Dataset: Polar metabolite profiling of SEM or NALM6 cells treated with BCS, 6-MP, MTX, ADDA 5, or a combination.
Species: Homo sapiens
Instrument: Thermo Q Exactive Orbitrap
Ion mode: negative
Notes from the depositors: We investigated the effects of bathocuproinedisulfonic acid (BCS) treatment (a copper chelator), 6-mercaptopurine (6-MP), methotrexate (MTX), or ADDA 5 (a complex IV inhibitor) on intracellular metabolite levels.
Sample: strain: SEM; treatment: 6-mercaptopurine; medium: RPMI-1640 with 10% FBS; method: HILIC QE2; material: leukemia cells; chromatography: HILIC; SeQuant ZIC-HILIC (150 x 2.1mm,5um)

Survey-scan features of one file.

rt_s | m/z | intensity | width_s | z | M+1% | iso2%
145 | 192.013 | 2.1e6 | 9 | 1 | 10 | -
145 | 126.997 | 1.9e6 | 7 | 1 | 5 | 26
145 | 123.058 | 1.6e6 | 12 | - | - | -
145 | 274.003 | 1.4e6 | 4 | 1 | 10 | -
145 | 137.037 | 1.3e6 | 9 | - | - | -
145 | 117.047 | 1.3e6 | 7 | - | - | -
145 | 150.045 | 1.2e6 | 7 | - | - | -
145 | 253.047 | 9.0e5 | 4 | - | - | -
145 | 547.964 | 8.0e5 | 5 | 1 | 24 | 45
145 | 134.050 | 6.0e5 | 7 | - | - | -
145 | 584.111 | 5.5e5 | 4 | 1 | 18 | -
145 | 272.062 | 5.5e5 | 4 | 1 | 20 | -
145 | 336.977 | 5.3e5 | 5 | - | - | -
145 | 258.008 | 5.2e5 | 4 | - | - | -
145 | 332.006 | 4.1e5 | 4 | - | - | -
145 | 168.014 | 3.2e5 | 13 | - | - | -
145 | 149.999 | 3.1e5 | 12 | - | - | -
145 | 225.034 | 3.0e5 | 5 | - | - | -
145 | 259.034 | 2.8e5 | 6 | 1 | 4 | -
145 | 108.046 | 2.5e5 | 9 | - | - | -
145 | 172.053 | 2.4e5 | 7 | - | - | -
145 | 267.099 | 2.3e5 | 7 | - | - | -
145 | 185.988 | 2.2e5 | 12 | - | - | -
145 | 275.979 | 1.9e5 | 5 | - | - | -
147 | 306.985 | 2.4e6 | 4 | - | - | -
147 | 515.981 | 1.7e6 | 4 | 1 | 27 | -
147 | 135.053 | 1.3e6 | 4 | - | - | -
147 | 147.058 | 1.1e6 | 13 | - | - | -
147 | 497.093 | 8.4e5 | 4 | 1 | 21 | -
147 | 561.149 | 8.3e5 | 4 | 1 | 22 | -
147 | 268.073 | 7.6e5 | 4 | - | - | -
147 | 245.972 | 7.5e5 | 4 | - | - | -
147 | 560.993 | 7.4e5 | 8 | 1 | 21 | -
147 | 176.036 | 6.3e5 | 9 | - | - | -
147 | 222.982 | 5.8e5 | 4 | - | - | -
147 | 461.041 | 5.5e5 | 3 | 1 | 31 | -
147 | 119.026 | 5.4e5 | 10 | - | - | -
147 | 490.882 | 4.9e5 | 5 | - | - | -
147 | 278.013 | 4.9e5 | 5 | 1 | 3 | -
147 | 181.063 | 4.9e5 | 7 | - | - | -
147 | 277.083 | 4.3e5 | 5 | - | - | -
147 | 491.105 | 4.2e5 | 4 | 1 | 37 | -
147 | 335.018 | 3.9e5 | 5 | 1 | 30 | -
147 | 205.062 | 3.6e5 | 4 | - | - | -
147 | 228.014 | 3.0e5 | 5 | - | - | -
147 | 646.987 | 2.8e5 | 4 | - | - | -
147 | 229.023 | 2.6e5 | 6 | - | - | -
147 | 308.981 | 2.5e5 | 3 | - | - | -
147 | 235.073 | 2.4e5 | 3 | - | - | -
147 | 614.123 | 2.3e5 | 4 | - | - | -
147 | 413.953 | 2.2e5 | 3 | - | - | -
147 | 339.084 | 2.0e5 | 9 | - | - | -
147 | 623.096 | 2.0e5 | 4 | - | - | -
147 | 607.154 | 2.0e5 | 4 | - | - | -
147 | 534.047 | 2.0e5 | 7 | - | - | -
147 | 526.166 | 2.0e5 | 9 | - | - | -
147 | 620.042 | 1.9e5 | 2 | - | - | -
147 | 429.022 | 1.8e5 | 4 | - | - | -
147 | 275.068 | 1.8e5 | 3 | - | - | -
147 | 312.996 | 1.8e5 | 4 | - | - | -
147 | 634.101 | 1.8e5 | 4 | - | - | -
147 | 520.067 | 1.8e5 | 4 | - | - | -
147 | 138.987 | 1.8e5 | 4 | - | - | -
147 | 193.063 | 1.7e5 | 4 | - | - | -
147 | 677.054 | 1.7e5 | 4 | - | - | -
147 | 385.035 | 1.7e5 | 6 | - | - | -
153 | 475.111 | 2.3e6 | 3 | 1 | 22 | -
153 | 136.055 | 1.2e6 | 6 | - | - | -
153 | 222.983 | 7.6e5 | 4 | - | - | -
153 | 236.003 | 5.9e5 | 4 | - | - | -
153 | 112.042 | 5.8e5 | 4 | - | - | -
153 | 106.018 | 5.4e5 | 4 | - | - | -
153 | 134.050 | 3.9e5 | 15 | - | - | -
153 | 253.047 | 3.3e5 | 4 | - | - | -
153 | 114.021 | 2.8e5 | 4 | - | - | -
153 | 120.022 | 2.7e5 | 4 | - | - | -
153 | 279.992 | 2.4e5 | 4 | - | - | -
153 | 129.057 | 2.4e5 | 30 | - | - | -
153 | 290.991 | 2.3e5 | 9 | - | - | -
153 | 183.996 | 2.1e5 | 16 | - | - | -
153 | 337.992 | 1.9e5 | 9 | 1 | 22 | -
154 | 109.042 | 1.9e6 | 10 | - | - | -
154 | 167.047 | 7.4e5 | 9 | - | - | -
154 | 74.025 | 3.3e5 | 4 | - | - | -
154 | 140.037 | 2.8e5 | 27 | - | - | -
154 | 164.048 | 2.4e5 | 6 | - | - | -
154 | 166.063 | 1.8e5 | 6 | - | - | -
154 | 167.084 | 1.8e5 | 9 | - | - | -
154 | 138.032 | 1.7e5 | 4 | - | - | -
157 | 383.977 | 2.4e5 | 15 | - | - | -
157 | 172.993 | 2.1e5 | 7 | - | - | -
159 | 222.982 | 1.5e6 | 3 | - | - | -
159 | 461.041 | 5.4e5 | 9 | - | - | -
159 | 199.976 | 4.0e5 | 9 | - | - | -
162 | 120.022 | 3.1e5 | 7 | - | - | -
163 | 94.981 | 2.2e6 | 9 | - | - | -
163 | 133.042 | 1.7e6 | 18 | - | - | -
163 | 95.025 | 7.7e5 | 22 | - | - | -
163 | 105.047 | 6.7e5 | 22 | - | - | -
163 | 136.055 | 6.1e5 | 10 | - | - | -
163 | 135.099 | 5.9e5 | 6 | - | - | -
163 | 91.022 | 5.8e5 | 12 | - | - | -
163 | 123.021 | 4.8e5 | 18 | - | - | -
163 | 139.053 | 4.5e5 | 19 | - | - | -
163 | 261.937 | 4.3e5 | 15 | 1 | 9 | -
163 | 274.003 | 3.6e5 | 3 | - | - | -
163 | 114.021 | 3.3e5 | 19 | - | - | -
163 | 178.063 | 3.1e5 | 6 | - | - | -
163 | 138.032 | 2.9e5 | 6 | - | - | -
163 | 146.037 | 2.8e5 | 6 | - | - | -
163 | 353.100 | 2.7e5 | 25 | - | - | -
163 | 191.058 | 2.7e5 | 6 | - | - | -
163 | 210.024 | 2.5e5 | 16 | - | - | -
163 | 127.016 | 2.4e5 | 18 | - | - | -
163 | 139.016 | 2.4e5 | 7 | - | - | -
163 | 155.047 | 2.2e5 | 6 | - | - | -
163 | 135.067 | 2.2e5 | 9 | - | - | -
163 | 141.032 | 2.2e5 | 6 | - | - | -
163 | 173.048 | 2.1e5 | 6 | - | - | -
163 | 177.079 | 2.1e5 | 6 | - | - | -
163 | 179.059 | 2.1e5 | 6 | - | - | -
163 | 112.006 | 2.0e5 | 18 | - | - | -
163 | 139.009 | 2.0e5 | 4 | - | - | -
163 | 205.074 | 1.9e5 | 6 | - | - | -
163 | 90.010 | 1.9e5 | 7 | - | - | -
163 | 126.032 | 1.8e5 | 9 | - | - | -
163 | 180.043 | 1.8e5 | 6 | - | - | -
163 | 172.064 | 1.8e5 | 6 | - | - | -
163 | 290.061 | 1.8e5 | 4 | - | - | -
163 | 174.068 | 1.8e5 | 6 | - | - | -
163 | 108.058 | 1.7e5 | 6 | - | - | -
165 | 135.053 | 6.7e5 | 10 | - | - | -
165 | 461.041 | 6.0e5 | 4 | - | - | -
165 | 83.014 | 5.9e5 | 7 | - | - | -
165 | 110.026 | 4.9e5 | 70 | - | - | -
165 | 94.030 | 4.2e5 | 12 | - | - | -
165 | 84.009 | 3.8e5 | 19 | - | - | -
165 | 101.061 | 3.5e5 | 22 | - | - | -
165 | 108.021 | 3.2e5 | 19 | - | - | -
165 | 93.046 | 3.0e5 | 18 | - | - | -
165 | 253.047 | 2.6e5 | 4 | - | - | -
165 | 223.986 | 2.0e5 | 4 | - | - | -
166 | 86.025 | 4.4e5 | 66 | - | - | -
166 | 171.006 | 2.6e5 | 16 | - | - | -
168 | 150.003 | 2.4e6 | 16 | - | - | -
168 | 222.983 | 2.4e6 | 4 | - | - | -
168 | 413.942 | 2.1e6 | 3 | 1 | 15 | 13
168 | 122.009 | 1.1e6 | 15 | - | - | -
168 | 446.972 | 8.2e5 | 4 | - | - | -
168 | 552.093 | 7.3e5 | 12 | - | - | -
168 | 461.041 | 6.7e5 | 4 | 1 | 27 | -
168 | 310.003 | 6.3e5 | 9 | - | - | -
168 | 591.159 | 4.6e5 | 4 | - | - | -
168 | 410.960 | 4.3e5 | 4 | 1 | 4 | -
168 | 220.019 | 4.2e5 | 3 | - | - | -
168 | 426.955 | 3.6e5 | 3 | - | - | -
168 | 548.062 | 3.1e5 | 4 | - | - | -
168 | 266.013 | 2.3e5 | 4 | - | - | -
168 | 118.031 | 2.3e5 | 10 | - | - | -
168 | 277.083 | 2.1e5 | 4 | - | - | -
168 | 170.996 | 2.0e5 | 7 | - | - | -
168 | 192.068 | 1.8e5 | 19 | - | - | -
169 | 151.011 | 2.0e5 | 18 | - | - | -
172 | 172.000 | 1.2e6 | 18 | - | - | -
172 | 247.073 | 1.1e6 | 12 | 1 | 11 | -
172 | 226.019 | 1.0e6 | 10 | 1 | 11 | -
172 | 126.013 | 7.4e5 | 10 | - | - | -
172 | 131.038 | 6.9e5 | 10 | - | - | -
172 | 130.042 | 6.4e5 | 27 | - | - | -
172 | 257.982 | 6.1e5 | 3 | - | - | -
172 | 274.003 | 5.8e5 | 7 | - | - | -
172 | 242.177 | 5.3e5 | 12 | 1 | 15 | -
172 | 157.053 | 5.1e5 | 10 | - | - | -
172 | 272.050 | 5.1e5 | 12 | - | - | -
172 | 245.972 | 3.9e5 | 12 | - | - | -
172 | 135.016 | 3.4e5 | 7 | - | - | -
172 | 211.073 | 3.1e5 | 12 | - | - | -
172 | 191.059 | 2.5e5 | 9 | - | - | -
172 | 173.048 | 2.4e5 | 9 | - | - | -
172 | 260.050 | 2.3e5 | 12 | - | - | -
172 | 766.545 | 2.2e5 | 12 | - | - | -
172 | 216.090 | 2.2e5 | 9 | - | - | -
172 | 200.003 | 2.1e5 | 15 | - | - | -
172 | 191.047 | 2.1e5 | 28 | - | - | -
172 | 553.096 | 2.0e5 | 12 | - | - | -
172 | 821.578 | 2.0e5 | 12 | - | - | -
172 | 268.073 | 2.0e5 | 8 | - | - | -
172 | 212.058 | 1.9e5 | 13 | - | - | -
172 | 184.064 | 1.8e5 | 9 | - | - | -
172 | 173.084 | 1.8e5 | 9 | - | - | -
172 | 232.084 | 1.7e5 | 7 | - | - | -
173 | 137.037 | 1.5e6 | 19 | - | - | -
173 | 123.058 | 1.5e6 | 19 | - | - | -
173 | 132.058 | 1.2e6 | 12 | - | - | -
173 | 163.053 | 1.1e6 | 16 | - | - | -
173 | 147.021 | 1.0e6 | 24 | - | - | -
173 | 148.053 | 1.0e6 | 10 | - | - | -
173 | 219.078 | 9.6e5 | 16 | - | - | -
173 | 134.038 | 8.9e5 | 10 | - | - | -
173 | 122.037 | 8.5e5 | 10 | - | - | -
